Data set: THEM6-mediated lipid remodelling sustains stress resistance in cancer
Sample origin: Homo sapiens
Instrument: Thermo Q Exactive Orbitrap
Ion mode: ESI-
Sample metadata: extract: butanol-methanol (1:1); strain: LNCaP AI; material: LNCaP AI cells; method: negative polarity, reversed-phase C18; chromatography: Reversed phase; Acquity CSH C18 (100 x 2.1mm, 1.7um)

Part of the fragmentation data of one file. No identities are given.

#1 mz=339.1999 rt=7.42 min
strong (>30%): 339.200
weak (<5%): 167.838 75.886 177.131 64.056 62.943

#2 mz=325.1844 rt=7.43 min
strong (>30%): 325.185
weak (<5%): 91.885 155.823 65.067 122.980 72.983

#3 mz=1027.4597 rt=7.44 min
strong (>30%): 809.525
medium (5-30%): 255.233 477.494 588.259 241.012 199.182 161.179

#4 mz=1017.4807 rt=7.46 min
strong (>30%): 216.929 198.918 96.969
medium (5-30%): 78.959 799.557 307.264 281.248
weak (<5%): 176.936 758.998

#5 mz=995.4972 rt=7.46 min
strong (>30%): 96.970 799.541 78.959
medium (5-30%): 687.544 194.947 176.936

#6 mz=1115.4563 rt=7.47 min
strong (>30%): 216.929 198.918 96.970
medium (5-30%): 78.959 314.905
weak (<5%): 799.548

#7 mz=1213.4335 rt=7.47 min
strong (>30%): 216.929 198.918
medium (5-30%): 96.970 314.906
weak (<5%): 645.919 445.763 761.642 781.000 919.494 555.889 202.156 531.198 192.775 600.846 177.989 244.763 528.219

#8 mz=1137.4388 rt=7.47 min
strong (>30%): 318.877 300.866 336.888 216.929 198.918 96.970
medium (5-30%): 78.959 534.374 498.530 494.309 495.855

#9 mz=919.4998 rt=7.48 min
strong (>30%): 198.918 216.929 96.970
medium (5-30%): 78.959
weak (<5%): 268.933 444.651 603.942 210.772

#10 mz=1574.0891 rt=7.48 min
strong (>30%): 281.249 799.554 773.537
medium (5-30%): 307.265
weak (<5%): 761.093 411.415 730.322 451.169 336.620 286.142 234.835 257.822 186.148 155.389 167.356 144.928 162.077

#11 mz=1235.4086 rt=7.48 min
strong (>30%): 318.877 300.866 336.887 216.928
medium (5-30%): 198.918 96.970 780.969 1038.511 378.757 389.905
weak (<5%): 172.087

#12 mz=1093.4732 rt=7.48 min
strong (>30%): 96.970 799.539
medium (5-30%): 78.959 176.936 194.947 366.737 341.204 417.046 85.013

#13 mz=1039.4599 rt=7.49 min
strong (>30%): 300.866 318.877
medium (5-30%): 96.970 78.959 216.929 198.918 331.131 419.287 572.415 248.150 95.068

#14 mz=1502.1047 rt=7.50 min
strong (>30%): 799.541 687.545
medium (5-30%): 281.251 307.266 144.524 113.145

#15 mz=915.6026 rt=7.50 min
strong (>30%): 277.181 389.234 915.608 607.400
medium (5-30%): 697.437 479.265 205.160 831.541 347.222 81.880 273.922 437.255 165.106 418.259 121.995 72.028 78.961

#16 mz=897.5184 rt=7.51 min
strong (>30%): 96.970
medium (5-30%): 78.959 799.542 687.546 176.936 194.947 307.265 281.249

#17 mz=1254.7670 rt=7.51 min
strong (>30%): 711.703 610.334 542.114 476.816 140.183 299.301

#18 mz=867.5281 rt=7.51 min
strong (>30%): 96.970 164.957
medium (5-30%): 78.959
weak (<5%): 287.085 454.729 443.686 345.831 719.271 76.942 125.061

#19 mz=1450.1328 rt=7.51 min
strong (>30%): 687.546
medium (5-30%): 168.043

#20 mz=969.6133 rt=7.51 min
strong (>30%): 969.617 751.447 533.276 654.579 95.014 223.998 348.419 83.013 119.951

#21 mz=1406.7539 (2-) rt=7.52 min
strong (>30%): 799.548 194.947 1622.066 649.051 1019.482 805.837 216.929 788.743 544.944 339.399 276.961 294.110 209.387

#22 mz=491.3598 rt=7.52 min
strong (>30%): 473.188
medium (5-30%): 155.104 445.351 446.418 211.847 116.048

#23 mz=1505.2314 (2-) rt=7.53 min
strong (>30%): 799.536 800.540 687.551 216.928 2145.910 801.549 1249.585
medium (5-30%): 1407.163 687.124 263.775

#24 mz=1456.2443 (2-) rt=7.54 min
strong (>30%): 216.929 2828.600 799.544 800.543 687.544 506.796 1595.977 559.570 1265.014 1086.559 412.258

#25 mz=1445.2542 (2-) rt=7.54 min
strong (>30%): 799.545
medium (5-30%): 687.547 800.549 1416.503 2746.691 2163.239 1952.089 348.105 319.353 418.392 297.059 259.684

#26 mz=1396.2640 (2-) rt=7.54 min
strong (>30%): 799.538 800.546 194.946
medium (5-30%): 687.545 2298.492 2446.007 1742.676 1291.716 458.490 441.980 201.559

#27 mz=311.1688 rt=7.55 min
strong (>30%): 311.169
weak (<5%): 149.097 183.012 73.086 105.896 75.021

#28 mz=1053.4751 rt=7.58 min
strong (>30%): 835.539
medium (5-30%): 241.012 281.249 283.265
weak (<5%): 835.398 955.594 632.240 883.855 152.996 542.893 592.155 197.871 204.222 173.796 120.050

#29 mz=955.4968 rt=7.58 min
strong (>30%): 835.541 283.265
medium (5-30%): 152.996 241.012 281.246 253.219 638.573 284.013
weak (<5%): 136.994 96.858

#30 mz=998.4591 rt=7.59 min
strong (>30%): 96.970
medium (5-30%): 176.936 78.959 194.946 802.507
weak (<5%): 694.811 848.187 180.854 160.826 656.796 495.059

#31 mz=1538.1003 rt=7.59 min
strong (>30%): 835.540
medium (5-30%): 419.257 126.307 1105.355 298.375 193.054 115.809 110.034 140.148

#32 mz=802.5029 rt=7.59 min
strong (>30%): 96.970 78.959
medium (5-30%): 308.269 282.252 281.249
weak (<5%): 309.271 283.254 307.264

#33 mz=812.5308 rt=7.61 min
strong (>30%): 96.970
medium (5-30%): 78.959

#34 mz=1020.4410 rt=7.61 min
strong (>30%): 216.929 198.918 96.970
medium (5-30%): 78.959 314.907 176.936 194.946 1006.965 892.094
weak (<5%): 399.045 546.769 94.962 75.976

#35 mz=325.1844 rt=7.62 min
strong (>30%): 325.185
weak (<5%): 183.013 112.986 294.925 152.040 135.865 142.034 59.945

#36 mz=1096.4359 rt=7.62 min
strong (>30%): 96.970 194.947 78.959
medium (5-30%): 176.936 802.507 790.749 677.689 151.162

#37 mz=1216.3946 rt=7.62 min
strong (>30%): 216.929 198.918
medium (5-30%): 314.905 96.970 194.947 176.936 477.707 819.255 930.032
weak (<5%): 93.924

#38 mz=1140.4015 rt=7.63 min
strong (>30%): 318.877 300.866
medium (5-30%): 336.888 216.929 198.918 940.474 870.605 96.970 268.874 166.021 533.482 372.076 248.831 259.295 358.040 194.890

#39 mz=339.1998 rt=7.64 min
strong (>30%): 339.200
medium (5-30%): 91.324
weak (<5%): 94.328 107.635 141.504 87.230 57.888 113.316 114.212 94.316 61.483 78.398 76.644 70.707 63.690 56.630 52.356

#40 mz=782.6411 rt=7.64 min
strong (>30%): 722.620 168.043
medium (5-30%): 78.959
weak (<5%): 723.632 703.062 83.908
